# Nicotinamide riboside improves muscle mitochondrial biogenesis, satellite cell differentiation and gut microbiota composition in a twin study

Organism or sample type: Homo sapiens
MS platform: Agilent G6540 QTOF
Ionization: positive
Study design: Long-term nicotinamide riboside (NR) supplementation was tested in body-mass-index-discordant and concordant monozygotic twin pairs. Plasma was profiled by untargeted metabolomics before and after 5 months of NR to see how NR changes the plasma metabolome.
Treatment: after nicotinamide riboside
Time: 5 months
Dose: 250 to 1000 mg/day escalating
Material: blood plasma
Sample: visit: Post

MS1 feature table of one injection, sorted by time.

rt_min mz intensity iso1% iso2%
2.56 265.115 4.7e2 - -
2.57 279.170 1.2e3 - -
2.57 114.128 7.1e2 - -
2.57 312.156 6.8e2 - -
2.57 242.222 5.7e2 - -
2.57 330.098 5.0e2 - -
2.57 206.190 4.8e2 - -
2.57 156.112 4.5e2 - -
2.57 457.161 4.1e2 - -
2.58 122.081 1.6e3 - -
2.58 259.013 1.3e3 - -
2.58 359.124 8.4e2 - -
2.58 707.491 7.5e2 62 -
2.58 386.125 5.3e2 - -
2.58 154.097 5.0e2 - -
2.58 406.329 4.9e2 - -
2.58 153.138 4.4e2 - -
2.58 450.319 4.3e2 - -
2.59 358.092 8.4e2 - -
2.59 59.060 5.1e2 - -
2.59 334.138 3.9e2 - -
2.60 190.050 1.7e3 - -
2.60 105.954 1.6e3 - -
2.60 382.379 7.7e2 - -
2.60 428.383 6.9e2 - -
2.60 302.198 6.9e2 - -
2.60 266.172 5.1e2 - -
2.60 105.042 4.7e2 - -
2.60 126.110 4.6e2 - -
2.60 208.133 3.9e2 - -
2.60 224.177 3.8e2 - -
2.62 472.372 4.1e2 - -
2.63 312.159 6.0e2 - -
2.63 131.161 5.5e2 - -
2.63 227.211 4.8e2 - -
2.63 223.217 4.6e2 - -
2.64 212.144 1.1e3 - -
2.64 746.565 3.9e2 - -
2.65 358.096 5.3e2 - -
2.65 181.169 5.3e2 - -
2.65 240.198 3.9e2 - -
2.66 333.303 9.0e2 - -
2.66 243.287 8.7e2 - -
2.66 203.063 8.7e2 - -
2.66 231.084 8.2e2 - -
2.67 209.103 9.9e2 - -
2.67 299.141 7.0e2 - -
2.67 522.351 4.4e2 - -
2.68 272.232 6.3e2 - -
2.68 325.201 5.1e2 - -
2.69 541.446 6.7e2 - -
2.69 316.320 6.3e2 - -
2.69 210.160 6.0e2 - -
2.69 150.127 3.7e2 - -
2.70 365.342 4.9e2 - -
2.71 409.371 8.2e2 - -
2.71 672.525 5.2e2 - -
2.71 782.567 4.7e2 - -
2.71 145.077 4.4e2 - -
2.71 422.348 4.3e2 - -
2.71 356.079 3.8e2 - -
2.71 319.285 3.7e2 - -
2.72 199.130 7.5e2 - -
2.72 162.127 6.6e2 - -
2.72 382.376 4.9e2 - -
2.72 171.150 4.7e2 - -
2.72 172.094 4.1e2 - -
2.72 193.145 3.7e2 - -
2.73 497.426 8.0e2 - -
2.73 428.384 6.3e2 - -
2.73 212.175 3.9e2 - -
2.74 192.102 9.2e2 - -
2.74 585.477 4.4e2 - -
2.74 407.337 3.7e2 - -
2.75 472.374 5.3e2 - -
2.75 354.339 5.2e2 - -
2.75 111.091 4.8e2 - -
2.75 243.136 4.3e2 - -
2.75 344.227 4.1e2 - -
2.76 469.392 8.4e2 - -
2.76 363.310 7.1e2 - -
2.76 702.536 6.8e2 - -
2.76 158.068 6.0e2 - -
2.76 300.203 4.8e2 - -
2.76 199.181 4.8e2 - -
2.77 615.486 7.5e2 - -
2.77 528.435 5.2e2 - -
2.77 137.045 4.4e2 - -
2.77 260.873 4.0e2 - -
2.78 234.222 6.1e2 - -
2.78 688.523 5.5e2 - -
2.78 274.016 5.0e2 - -
2.78 454.377 4.9e2 - -
2.78 251.156 4.8e2 - -
2.78 174.123 4.3e2 - -
2.79 145.985 6.8e2 - -
2.79 229.198 5.8e2 - -
2.79 318.192 5.0e2 - -
2.79 601.470 4.5e2 - -
2.79 288.229 4.2e2 - -
2.79 406.203 3.8e2 - -
2.80 195.185 4.9e2 - -
2.80 280.239 4.8e2 - -
2.80 136.050 4.6e2 - -
2.81 625.518 4.8e2 - -
2.82 158.118 2.1e3 - -
2.82 168.123 7.7e2 - -
2.82 157.170 5.0e2 - -
2.82 760.583 4.6e2 - -
2.82 222.113 4.1e2 - -
2.83 336.314 1.2e3 - -
2.83 909.545 7.7e2 62 -
2.83 334.139 3.7e2 - -
2.84 627.536 1.4e3 - -
2.84 289.293 5.2e2 - -
2.84 290.285 4.3e2 - -
2.85 226.180 7.4e2 - -
2.85 497.422 7.3e2 - -
2.85 243.136 5.2e2 - -
2.85 319.283 5.0e2 - -
2.85 659.507 3.7e2 - -
2.86 158.964 7.4e2 - -
2.86 213.142 4.2e2 - -
2.87 262.253 6.4e2 - -
2.87 396.352 4.9e2 - -
2.87 214.181 4.8e2 - -
2.87 665.459 3.8e2 - -
2.88 194.118 2.0e3 - -
2.88 251.186 4.5e2 - -
2.88 347.311 3.8e2 - -
2.89 131.164 4.5e2 - -
2.89 180.102 4.5e2 - -
2.89 223.217 3.9e2 - -
2.90 76.076 8.1e2 - -
2.90 428.385 7.0e2 - -
2.90 114.091 5.9e2 - -
2.91 391.343 6.7e2 - -
2.91 365.347 5.7e2 - -
2.91 306.277 4.5e2 - -
2.91 364.308 4.3e2 - -
2.92 333.300 8.3e2 - -
2.92 256.174 6.2e2 - -
2.92 520.340 4.8e2 - -
2.92 173.077 4.1e2 - -
2.93 114.055 8.9e2 - -
2.93 226.179 8.1e2 - -
2.93 107.071 4.4e2 - -
2.93 92.933 4.0e2 - -
2.93 623.501 3.8e2 - -
2.93 313.333 3.7e2 - -
2.94 316.322 5.9e2 - -
2.94 213.196 5.0e2 - -
2.95 312.327 9.3e2 - -
2.95 881.515 5.1e2 64 -
2.95 365.343 4.6e2 - -
2.95 484.383 4.1e2 - -
2.96 923.012 7.6e2 - -
2.96 237.232 5.2e2 - -
2.96 142.098 4.2e2 - -
2.96 760.582 4.2e2 - -
2.96 406.327 3.8e2 - -
2.97 599.503 9.4e2 - -
2.97 285.298 8.0e2 - -
2.97 126.110 4.1e2 - -
2.98 148.112 5.1e2 - -
2.98 344.229 5.1e2 - -
2.98 172.097 4.5e2 - -
2.98 139.050 4.4e2 - -
2.98 289.295 4.2e2 - -
2.99 231.171 6.9e2 - -
2.99 659.513 6.0e2 - -
3.00 308.295 1.7e3 28 -
3.00 337.145 7.1e2 - -
3.00 156.114 4.7e2 - -
3.01 125.107 2.1e3 - -
3.01 171.149 5.1e2 - -
3.01 319.284 5.0e2 - -
3.01 679.512 4.9e2 - -
3.01 710.208 4.5e2 - -
3.01 528.437 4.3e2 - -
3.01 59.060 4.3e2 - -
3.01 708.496 4.0e2 - -
3.01 198.159 3.8e2 - -
3.02 537.535 1.1e3 - -
3.02 239.149 8.4e2 - -
3.02 208.170 6.4e2 - -
3.02 257.223 6.0e2 - -
3.02 289.291 5.4e2 - -
3.02 212.174 4.4e2 - -
3.02 396.359 4.0e2 - -
3.03 386.123 5.0e2 - -
3.03 150.127 3.7e2 - -
3.04 312.325 1.2e3 - -
3.04 168.122 7.2e2 - -
3.04 229.198 6.6e2 - -
3.04 675.677 4.2e2 - -
3.05 150.112 7.8e2 - -
3.05 601.515 5.7e2 - -
3.05 136.050 5.1e2 - -
3.06 80.947 4.5e2 - -
